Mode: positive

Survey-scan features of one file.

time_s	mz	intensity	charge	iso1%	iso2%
912	628.503	1.2e1	-	-	-
912	217.113	1.2e1	-	-	-
912	438.383	1.2e1	-	-	-
913	357.269	1.0e1	-	-	-
913	153.125	8.1e0	-	-	-
913	250.861	7.1e0	-	-	-
913	100.081	6.8e0	-	-	-
914	615.482	1.6e1	-	-	-
914	100.959	1.5e1	-	-	-
915	186.984	1.6e1	-	-	-
915	241.888	1.2e1	-	-	-
915	584.488	9.6e0	-	-	-
915	533.372	7.1e0	-	-	-
916	270.284	2.5e1	-	-	-
916	519.150	2.1e1	-	-	-
916	223.993	1.7e1	-	-	-
916	557.450	8.1e0	-	-	-
916	201.978	7.1e0	-	-	-
916	553.438	7.0e0	-	-	-
916	165.993	5.3e0	-	-	-
917	113.017	2.2e1	-	-	-
917	100.358	6.1e0	-	-	-
918	101.968	2.5e1	-	-	-
918	112.519	2.3e1	-	-	-
918	441.352	1.7e1	-	-	-
918	117.961	1.7e1	-	-	-
918	424.366	1.5e1	-	-	-
918	401.287	1.3e1	-	-	-
918	102.509	1.2e1	-	-	-
918	730.567	9.1e0	-	-	-
919	149.027	1.6e1	-	-	-
919	142.992	1.6e1	-	-	-
919	423.326	1.0e1	-	-	-
919	575.428	7.1e0	-	-	-
920	335.282	2.5e1	-	-	-
920	108.911	2.0e1	-	-	-
920	485.388	1.2e1	-	-	-
921	572.444	2.2e1	-	-	-
921	108.907	2.1e1	-	-	-
921	556.453	1.7e1	-	-	-
921	195.127	1.5e1	-	-	-
921	136.024	7.2e0	-	-	-
921	184.928	6.1e0	-	-	-
922	117.964	1.8e1	-	-	-
922	466.420	7.1e0	-	-	-
923	217.102	1.0e1	-	-	-
923	187.928	7.7e0	-	-	-
924	391.295	2.2e1	-	-	-
924	401.296	1.8e1	-	-	-
924	258.279	1.7e1	-	-	-
924	141.959	1.5e1	-	-	-
924	379.311	1.3e1	-	-	-
924	241.897	1.2e1	-	-	-
924	151.100	1.1e1	-	-	-
925	702.532	2.1e1	-	-	-
925	172.988	1.8e1	-	-	-
925	453.783	1.6e1	-	-	-
925	380.338	1.6e1	-	-	-
925	182.197	6.8e0	-	-	-
925	520.151	4.1e0	-	-	-
926	468.393	2.4e1	1	35	-
926	244.894	1.2e1	-	-	-
926	687.176	8.1e0	-	-	-
927	498.410	2.0e1	-	-	-
927	556.447	2.0e1	-	-	-
927	455.378	1.2e1	-	-	-
928	512.420	2.1e1	-	-	-
928	217.108	1.6e1	-	-	-
928	445.329	1.5e1	-	-	-
928	415.296	1.3e1	-	-	-
928	171.150	1.0e1	-	-	-
928	133.934	9.5e0	-	-	-
928	644.511	8.1e0	-	-	-
928	153.131	6.1e0	-	-	-
931	482.831	2.3e1	-	-	-
931	106.907	2.1e1	-	-	-
931	454.374	1.9e1	-	-	-
931	527.448	1.6e1	-	-	-
931	149.029	1.6e1	-	-	-
931	542.424	1.5e1	-	-	-
931	536.171	1.5e1	-	-	-
931	415.306	1.1e1	-	-	-
931	484.835	8.1e0	-	-	-
932	406.337	1.6e1	-	-	-
932	377.337	7.9e0	-	-	-
932	554.442	7.1e0	-	-	-
932	441.801	7.1e0	-	-	-
932	207.158	6.1e0	-	-	-
933	270.280	1.5e1	-	-	-
933	394.372	8.1e0	-	-	-
933	538.156	8.1e0	-	-	-
933	201.978	7.1e0	-	-	-
933	228.198	7.1e0	-	-	-
933	688.187	7.1e0	-	-	-
935	291.256	1.7e1	-	-	-
935	459.817	1.3e1	-	-	-
935	357.261	1.1e1	-	-	-
936	396.330	2.4e1	-	-	-
936	102.095	2.2e1	-	-	-
937	572.440	2.4e1	-	-	-
